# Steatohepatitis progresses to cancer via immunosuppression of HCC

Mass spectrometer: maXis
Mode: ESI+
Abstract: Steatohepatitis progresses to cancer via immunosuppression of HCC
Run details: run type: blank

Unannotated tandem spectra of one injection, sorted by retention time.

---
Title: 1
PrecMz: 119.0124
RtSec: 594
x: [80.9392,85.9461,91.0535,92.9997,94.9418,97.0217,99.9499,100.0743,105.9563,111.9650]
i: [604,552,999,789,631,683,683,473,789,473]

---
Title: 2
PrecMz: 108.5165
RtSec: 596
x: [76.9992,80.9430,81.9968,85.0494,86.0050,87.0025,95.0111,96.0056,98.0133,98.9476]
i: [107,127,161,132,999,580,190,385,141,205]

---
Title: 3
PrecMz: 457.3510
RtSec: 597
x: [166.1250,242.9511,245.8401,261.1682,270.9368,306.9426,355.1888,396.1287,416.2589,457.3515]
i: [68,70,68,98,80,66,68,66,70,999]

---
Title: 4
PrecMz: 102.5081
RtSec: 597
x: [85.0254,88.0218,90.9997,91.9983,92.9456,97.0241,100.0038,101.0071]
i: [116,796,999,352,222,425,154,169]

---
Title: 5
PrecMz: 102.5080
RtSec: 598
x: [79.0168,88.0213,90.9990,91.9984,97.0234,98.9374,100.0050,100.0156]
i: [592,999,522,325,178,108,185,197]

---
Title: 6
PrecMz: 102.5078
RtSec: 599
x: [79.0154,85.0264,88.0212,88.1010,90.9979,91.9984,92.9441,97.0268,99.0070,100.0072]
i: [863,119,999,185,489,163,130,652,136,423]

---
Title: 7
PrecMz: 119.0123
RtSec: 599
x: [76.9297,90.9447,96.0062,100.8897,108.0134,113.9648,115.9667,119.0137]
i: [568,529,607,685,999,529,725,627]

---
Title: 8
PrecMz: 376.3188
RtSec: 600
x: [87.0401,149.1303,166.9540,178.9731,226.0350,291.2242,337.1634,341.1952,355.1938,376.3200]
i: [132,97,97,107,101,170,97,97,122,999]

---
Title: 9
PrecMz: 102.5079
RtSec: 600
x: [79.0152,88.0213,90.9966,92.0072,97.0249,100.0048,100.0277,100.9873]
i: [411,741,999,226,201,935,97,169]

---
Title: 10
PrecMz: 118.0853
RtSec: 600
x: [93.9938,102.9973,103.0095,118.0842]
i: [76,76,116,999]

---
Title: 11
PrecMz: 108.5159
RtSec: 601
x: [77.9935,79.9980,86.0094,87.0040,88.0036,95.0082,96.0085,98.9366,98.9506,102.9467]
i: [187,175,187,999,343,259,343,241,205,199]

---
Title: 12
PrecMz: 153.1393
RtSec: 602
x: [107.9606,109.9553,121.9604,125.1051,126.8959,131.9522,134.9464,136.0134,143.9735,153.1389]
i: [175,75,86,61,72,82,61,72,86,999]

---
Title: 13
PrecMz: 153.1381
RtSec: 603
x: [107.9574,108.9592,108.9826,109.9589,114.9620,133.9225,134.9230,134.9521,136.9737,153.1389]
i: [147,100,41,115,59,46,54,54,65,999]

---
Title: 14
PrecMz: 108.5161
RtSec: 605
x: [77.9969,86.0055,87.0030,87.1142,88.0022,89.0028,90.8940,95.0123,96.0095,98.9512]
i: [144,303,999,114,280,174,151,416,605,318]

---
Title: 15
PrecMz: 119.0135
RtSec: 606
x: [92.9007,100.8918,102.0366,107.9423,108.0155,111.9616,113.9629,119.0161]
i: [456,521,521,543,760,630,456,999]

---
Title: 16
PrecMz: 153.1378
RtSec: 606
x: [107.9590,108.9567,109.9512,110.0124,113.9632,134.9506,153.1378]
i: [96,39,66,58,79,50,999]

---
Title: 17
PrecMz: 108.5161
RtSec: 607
x: [77.9954,86.0060,87.0023,93.0522,94.0082,95.0089,96.0091,98.9465,100.9378,105.0133]
i: [451,223,999,114,198,110,135,202,139,101]

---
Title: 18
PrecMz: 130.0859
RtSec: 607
x: [84.0801,85.0391,99.0523,104.0049,107.9423,119.0298,121.9513,121.9653,130.0843]
i: [72,64,64,107,115,101,84,196,999]

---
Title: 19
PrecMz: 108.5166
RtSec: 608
x: [77.9962,80.9348,86.0069,87.0037,88.0841,95.0107,95.9050,96.0070,98.9416,106.0136]
i: [124,173,502,999,71,280,120,621,209,111]

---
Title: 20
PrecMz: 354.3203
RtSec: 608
x: [103.0627,148.0886,167.1107,198.8876,310.8588,313.3018,314.3142,331.3044,337.6536,354.3211]
i: [170,124,120,128,128,209,194,380,132,999]

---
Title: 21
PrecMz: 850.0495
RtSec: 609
x: [150.1256,204.0692,319.9437,435.2243,515.9333,563.9830,637.5891,675.9797,808.0029,850.0416]
i: [80,93,134,84,87,89,89,154,999,182]

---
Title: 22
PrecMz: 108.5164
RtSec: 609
x: [80.9342,86.0056,87.0023,88.9792,90.8991,95.0097,96.0060,97.0103,98.0140,107.0092]
i: [85,192,999,92,78,344,377,89,104,89]

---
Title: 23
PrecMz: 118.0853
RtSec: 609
x: [80.9341,103.0039,106.0071,118.0836]
i: [127,83,61,999]

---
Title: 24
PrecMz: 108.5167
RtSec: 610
x: [86.0061,87.0037,87.0595,95.0105,96.0079,97.0135,98.0159,98.9486,98.9984,107.0155]
i: [999,861,148,212,758,103,182,118,157,133]

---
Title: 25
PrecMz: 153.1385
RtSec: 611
x: [107.9524,110.9083,112.0806,119.0082,119.0704,131.9728,133.9691,135.1049,138.9268,153.1392]
i: [78,87,66,66,54,63,68,78,75,999]

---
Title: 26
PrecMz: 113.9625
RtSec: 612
x: [90.9207,90.9455,91.0001,91.0662,91.9977,100.0030,103.0055,108.9566,109.0090,113.9615]
i: [41,294,328,56,51,75,37,67,44,999]

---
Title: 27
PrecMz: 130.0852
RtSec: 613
x: [95.0132,102.0890,111.0123,112.9534,113.9613,116.0063,119.0145,121.9668,130.0837]
i: [99,137,129,116,81,103,167,291,999]

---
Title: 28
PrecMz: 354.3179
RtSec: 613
x: [129.0746,195.0172,266.1862,291.8795,313.2898,317.0257,331.2701,331.3036,332.3083,354.3213]
i: [137,111,114,127,257,130,130,999,225,403]

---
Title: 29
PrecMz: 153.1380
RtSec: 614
x: [90.0670,92.8974,107.9597,109.9572,110.9767,128.9218,131.9738,133.9260,143.9730,153.1377]
i: [55,89,157,65,56,55,114,46,49,999]

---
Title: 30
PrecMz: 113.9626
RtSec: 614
x: [90.9461,90.9999,91.9980,100.0058,100.9409,101.0036,102.9945,103.0134,111.0126,113.9623]
i: [187,393,78,125,91,119,35,53,40,999]

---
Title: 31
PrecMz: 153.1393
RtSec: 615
x: [84.9242,94.8978,107.9607,109.9555,110.0105,113.9659,126.0194,126.9710,128.9496,153.1393]
i: [53,64,238,373,72,256,83,204,60,999]

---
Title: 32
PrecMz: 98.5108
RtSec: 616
x: [77.9977,87.0034,88.8984,96.0081]
i: [126,999,59,572]

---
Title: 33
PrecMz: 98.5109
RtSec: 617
x: [77.9969,82.9950,86.0052,87.0025,88.0021,96.0075,97.0078]
i: [122,53,53,999,43,898,85]

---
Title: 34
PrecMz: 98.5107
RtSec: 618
x: [77.9973,86.0025,86.9238,87.0022,88.0026,88.0211,91.9440,95.0105,96.0069,97.0082]
i: [272,84,64,999,91,57,45,94,805,171]

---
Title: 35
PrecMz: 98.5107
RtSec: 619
x: [77.9967,87.0021,90.9486,95.0080,96.0084]
i: [92,999,72,48,749]

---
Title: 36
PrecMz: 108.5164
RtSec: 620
x: [80.9360,86.0061,87.0014,90.9482,93.0027,95.0111,96.0068,98.9466,99.0125,99.9450]
i: [104,149,999,208,136,493,376,272,175,227]

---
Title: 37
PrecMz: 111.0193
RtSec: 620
x: [77.9973,87.0028,88.0032,96.0076,97.0075,99.0116,105.0150]
i: [48,999,112,399,139,290,51]

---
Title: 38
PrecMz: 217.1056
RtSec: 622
x: [80.9445,82.9444,111.9666,133.9272,149.9948,151.9377,169.9497,174.9574,177.0750,217.1039]
i: [53,59,61,353,57,118,66,70,59,999]

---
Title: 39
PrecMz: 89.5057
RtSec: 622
x: [78.0008,86.0031,87.0028]
i: [146,117,999]

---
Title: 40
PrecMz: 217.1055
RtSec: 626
x: [95.0864,113.9502,132.0980,133.9298,151.9380,169.9509,174.9525,192.9649,215.0849,217.1031]
i: [44,40,40,93,95,71,129,55,38,999]

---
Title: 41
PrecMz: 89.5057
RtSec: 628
x: [77.9981,86.0084,87.0025]
i: [52,95,999]

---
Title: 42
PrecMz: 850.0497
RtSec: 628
x: [209.0716,431.9407,524.4167,675.9797,807.9268,808.0023,808.9879,809.0074,810.0056,850.0514]
i: [43,43,45,70,111,999,113,124,47,219]

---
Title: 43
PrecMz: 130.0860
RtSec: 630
x: [85.0366,86.0944,88.9545,90.9029,101.1025,102.0897,114.0591,119.0122,121.9643,130.0843]
i: [126,143,156,96,191,122,113,156,356,999]

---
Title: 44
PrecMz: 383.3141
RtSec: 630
x: [132.9557,183.1649,186.0063,213.0028,227.9594,275.1574,334.1585,347.0400,381.2838,383.3138]
i: [53,66,46,55,55,60,64,60,53,999]

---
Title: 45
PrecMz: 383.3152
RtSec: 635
x: [121.1026,189.0034,231.1512,300.9098,310.8644,356.9233,366.0118,381.2513,381.3302,383.3155]
i: [70,65,73,88,75,70,88,78,143,999]

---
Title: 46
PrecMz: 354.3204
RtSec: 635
x: [77.0024,112.9950,149.0997,181.9805,250.1624,293.1178,313.2966,331.2982,349.3282,354.3171]
i: [183,188,285,174,169,188,348,907,208,999]

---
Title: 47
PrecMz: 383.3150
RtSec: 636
x: [80.9467,204.9745,230.9961,253.9001,331.1419,338.3438,364.3221,381.2618,381.3130,383.3159]
i: [118,164,97,101,132,153,146,108,132,999]

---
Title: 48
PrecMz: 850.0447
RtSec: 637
x: [288.0093,471.1988,554.0176,563.9630,591.5593,655.9618,807.9407,807.9978,809.0079,850.0388]
i: [125,80,88,88,88,143,145,999,330,381]

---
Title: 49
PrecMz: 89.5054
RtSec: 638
x: [77.0004,77.9963,82.9950,83.0077,86.0030,87.0031,87.0347]
i: [93,157,66,88,101,999,98]

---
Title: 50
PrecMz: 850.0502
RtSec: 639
x: [184.0848,460.2268,675.9781,693.9913,764.6310,807.9982,809.0224,809.9948,846.6238,850.0477]
i: [78,77,162,73,75,999,164,99,67,278]

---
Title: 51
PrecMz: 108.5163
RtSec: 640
x: [76.9995,80.9408,86.0056,87.0022,89.9380,95.0105,96.0075,98.0092,98.9484,98.9675]
i: [269,259,999,250,202,884,922,327,547,173]

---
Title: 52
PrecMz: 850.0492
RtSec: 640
x: [115.9596,280.1624,359.9412,523.9599,543.9703,655.9813,787.9280,808.0007,808.9960,850.0525]
i: [53,56,69,89,74,62,62,999,205,260]

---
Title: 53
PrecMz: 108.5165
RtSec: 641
x: [77.0003,77.9964,80.9383,86.0049,87.0033,91.9026,95.0109,98.9454,100.0091]
i: [390,597,287,321,850,402,390,999,390]

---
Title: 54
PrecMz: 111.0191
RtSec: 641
x: [77.9965,87.0030,88.0040,90.0005,96.0069,97.0087,99.0138,105.0146,106.0129,111.0152]
i: [91,999,121,77,894,369,147,56,131,58]

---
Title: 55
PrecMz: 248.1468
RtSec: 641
x: [124.0838,135.0519,135.9681,164.9850,187.9994,189.9997,202.1268,204.8779,212.1402,221.1479]
i: [286,122,130,469,999,275,126,137,210,195]

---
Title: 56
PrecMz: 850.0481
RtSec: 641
x: [184.0732,349.1568,543.9706,675.9847,676.9686,807.9265,807.9991,809.0159,810.0394,850.0497]
i: [76,58,94,193,71,57,999,129,60,297]

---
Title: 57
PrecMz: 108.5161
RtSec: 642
x: [76.9993,86.0038,87.0014,95.0096,97.0055,98.0163,98.9443]
i: [108,281,999,459,319,124,184]

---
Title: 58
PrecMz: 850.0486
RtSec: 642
x: [344.9431,374.1371,375.2259,432.9478,523.9495,655.9774,695.9843,807.9991,809.0044,850.0452]
i: [94,86,91,83,94,91,99,999,190,911]

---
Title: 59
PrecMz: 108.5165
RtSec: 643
x: [86.0057,87.0028,89.9626,90.9031,95.0087,95.9947,96.0089,97.9485,98.9458,107.0155]
i: [364,999,178,194,263,287,604,225,356,201]

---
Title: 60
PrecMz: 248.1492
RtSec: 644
x: [95.0851,124.0854,148.0878,164.9835,186.0021,188.0011,190.0014,203.1365,212.1459,221.1570]
i: [193,403,207,222,211,999,476,410,207,269]

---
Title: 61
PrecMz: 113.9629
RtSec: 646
x: [81.9941,90.9458,90.9996,92.0023,99.0042,100.0037,102.9541,103.0094,108.9568,113.9623]
i: [95,88,451,142,79,101,57,167,183,999]

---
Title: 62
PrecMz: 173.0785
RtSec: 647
x: [130.0562,131.9279,133.9270,148.9763,149.9392,151.9407,154.9334,156.9789,167.9511,173.0780]
i: [20,154,36,22,123,23,27,29,56,999]

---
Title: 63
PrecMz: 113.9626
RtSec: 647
x: [86.0696,86.9905,90.9449,91.0001,100.0049,102.0093,103.0105,108.9559,109.0106,113.9624]
i: [88,83,658,823,368,101,119,101,83,999]

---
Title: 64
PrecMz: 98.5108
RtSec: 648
x: [77.0001,77.9980,80.9366,86.0044,87.0017,88.9559,90.9439,96.0082]
i: [116,158,88,102,999,144,81,805]

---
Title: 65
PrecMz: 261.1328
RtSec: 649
x: [107.9626,112.0811,123.9443,169.0300,213.0126,226.8955,239.9762,245.1664,248.1427,261.1315]
i: [85,89,78,85,100,96,92,92,107,999]

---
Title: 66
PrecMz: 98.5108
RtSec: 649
x: [78.9974,84.0472,86.0069,87.0031,88.0049,95.0083,96.0070,97.0093]
i: [93,147,75,999,99,236,640,117]

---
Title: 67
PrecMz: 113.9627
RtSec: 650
x: [81.9946,90.9477,90.9998,91.9988,100.0046,104.0064,108.9572,110.0145,111.0132,113.9627]
i: [98,324,547,332,270,146,77,87,171,999]

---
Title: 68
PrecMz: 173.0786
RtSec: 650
x: [110.0994,125.9659,130.0601,131.9282,133.9312,148.9781,149.9397,151.9350,167.9520,173.0786]
i: [30,29,24,213,21,35,199,26,71,999]

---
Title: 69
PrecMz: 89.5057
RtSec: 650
x: [77.9968,87.0041,87.1035]
i: [217,999,79]

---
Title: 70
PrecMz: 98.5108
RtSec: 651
x: [82.9940,86.0046,87.0023,90.1153,96.0086,97.0097]
i: [58,108,999,111,740,230]

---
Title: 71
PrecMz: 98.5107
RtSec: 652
x: [86.0064,87.0025,90.9460,96.0083,97.0095]
i: [70,999,82,464,68]

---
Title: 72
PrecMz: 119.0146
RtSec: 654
x: [76.9318,89.9620,90.9012,91.9622,100.8909,104.9392,115.9637]
i: [980,999,377,415,301,452,528]

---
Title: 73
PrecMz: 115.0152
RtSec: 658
x: [80.9273,81.9935,90.9453,90.9996,91.9946,94.9999,100.0054,100.9393,104.0082,105.0076]
i: [93,93,565,999,287,132,461,256,720,128]

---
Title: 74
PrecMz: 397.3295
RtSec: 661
x: [77.0028,157.1733,186.8927,240.1691,320.0913,367.2713,373.1752,388.7847,395.2492,397.3296]
i: [92,117,89,117,92,259,92,86,216,999]

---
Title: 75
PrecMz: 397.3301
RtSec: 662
x: [231.1623,238.9914,259.0544,312.8749,313.0849,327.0989,332.1682,367.2674,395.3387,397.3339]
i: [142,151,151,128,183,133,151,179,192,999]

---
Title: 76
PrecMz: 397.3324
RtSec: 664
x: [117.0733,162.9071,175.0298,254.9826,314.9291,367.2658,368.7861,378.3130,379.3006,397.3317]
i: [95,101,92,95,98,169,136,122,113,999]

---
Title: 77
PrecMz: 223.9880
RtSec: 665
x: [125.0731,129.9951,141.9189,149.1306,152.1515,157.9888,159.9302,159.9716,177.9559,200.9707]
i: [129,134,502,110,129,184,143,189,336,999]

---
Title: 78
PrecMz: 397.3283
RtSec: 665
x: [150.9542,162.9065,217.8856,250.9144,334.9543,367.2693,367.7774,385.8316,388.0821,397.3293]
i: [118,114,118,151,147,232,166,147,114,999]

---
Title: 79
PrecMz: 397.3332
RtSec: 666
x: [177.9926,300.3165,309.1680,348.8479,366.7670,367.1637,367.7409,367.7683,377.1193,397.3304]
i: [103,124,121,103,107,110,107,155,114,999]

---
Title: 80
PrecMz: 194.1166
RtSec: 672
x: [83.0814,108.9415,109.9595,135.0462,151.9518,153.9479,169.9647,171.9509,189.9619,194.1199]
i: [104,85,92,511,496,100,242,165,123,999]

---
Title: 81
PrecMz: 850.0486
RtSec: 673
x: [254.9680,355.0663,447.9784,457.7071,543.9462,675.9755,678.7045,807.9396,808.0008,808.9912]
i: [55,74,50,46,82,144,60,143,999,59]

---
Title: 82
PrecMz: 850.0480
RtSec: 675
x: [257.2109,297.9322,307.9792,320.9262,436.2773,655.9747,675.9824,807.9951,809.0114,850.0406]
i: [100,114,134,102,110,107,157,999,226,212]

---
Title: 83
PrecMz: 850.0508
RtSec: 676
x: [267.9977,334.9334,543.9631,563.9666,635.9681,675.9785,807.6432,808.0031,809.0040,850.0469]
i: [71,73,77,89,92,115,71,999,175,241]

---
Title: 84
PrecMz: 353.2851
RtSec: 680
x: [89.0410,113.0759,131.0896,147.0852,235.1470,265.1844,331.3030,332.3046,351.2885,353.2868]
i: [320,311,249,355,249,160,999,524,355,946]

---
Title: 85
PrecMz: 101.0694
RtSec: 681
x: [82.9365,88.0219,89.0000,98.0081,101.0694]
i: [32,44,78,47,999]

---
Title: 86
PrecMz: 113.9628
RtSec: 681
x: [80.9268,87.9900,90.9485,90.9983,91.9966,100.0052,103.0093,107.9393,111.0115,113.9605]
i: [162,162,240,335,162,363,218,95,195,999]

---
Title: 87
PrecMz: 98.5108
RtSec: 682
x: [76.9981,87.0024,88.0066,96.0083]
i: [278,999,370,333]

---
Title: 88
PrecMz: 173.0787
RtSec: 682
x: [76.0451,85.0778,130.0620,131.9289,132.9713,133.9248,149.9390,151.9342,167.9524,173.0794]
i: [32,42,74,133,34,47,123,36,50,999]

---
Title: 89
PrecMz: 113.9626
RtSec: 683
x: [86.0696,91.9992,99.0046,100.0034,100.0210,104.0063,113.9617]
i: [559,679,759,659,539,619,999]

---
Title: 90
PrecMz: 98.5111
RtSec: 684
x: [80.9402,87.0021,88.0045,93.9545,96.0077]
i: [177,704,145,118,999]

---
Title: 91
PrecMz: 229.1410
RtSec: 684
x: [120.9788,187.0005,189.1091,189.1316,191.9887,209.9807,210.1101,210.2008,211.1255,229.1405]
i: [87,96,82,126,78,109,87,126,78,999]

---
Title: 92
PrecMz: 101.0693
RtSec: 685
x: [98.0069,101.0695]
i: [52,999]

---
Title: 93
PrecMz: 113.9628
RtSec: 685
x: [81.9943,86.9908,89.9463,99.0020,99.9884,102.0060,103.0113,108.9584,109.0093,113.9648]
i: [415,480,208,610,298,298,519,999,467,765]

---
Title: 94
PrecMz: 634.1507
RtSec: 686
x: [223.0655,226.0518,300.0609,301.0654,356.0696,357.0676,358.0721,373.1010,374.1004,634.1503]
i: [336,179,248,223,188,207,128,309,316,999]

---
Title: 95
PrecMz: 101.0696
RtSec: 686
x: [82.9351,88.0209,88.9268,90.9991,101.0692]
i: [78,35,46,72,999]

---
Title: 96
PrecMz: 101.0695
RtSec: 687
x: [89.0024,101.0696]
i: [53,999]

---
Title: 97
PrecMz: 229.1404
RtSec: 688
x: [118.0618,137.9541,145.9524,173.0716,184.9599,185.0724,186.9221,204.1536,211.1280,229.1434]
i: [97,133,93,93,115,115,104,104,97,999]

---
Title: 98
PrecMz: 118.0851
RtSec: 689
x: [76.9296,102.9560,107.9392,118.0838]
i: [53,40,42,999]

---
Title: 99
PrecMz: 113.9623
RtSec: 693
x: [89.9512,91.0031,100.0056,102.0082,102.9520,103.0093,111.0154,113.9595]
i: [242,999,536,231,263,336,273,484]

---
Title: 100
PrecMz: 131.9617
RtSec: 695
x: [86.0957,97.0063,119.9880,121.9651,123.9664,131.9621]
i: [252,84,47,999,43,112]
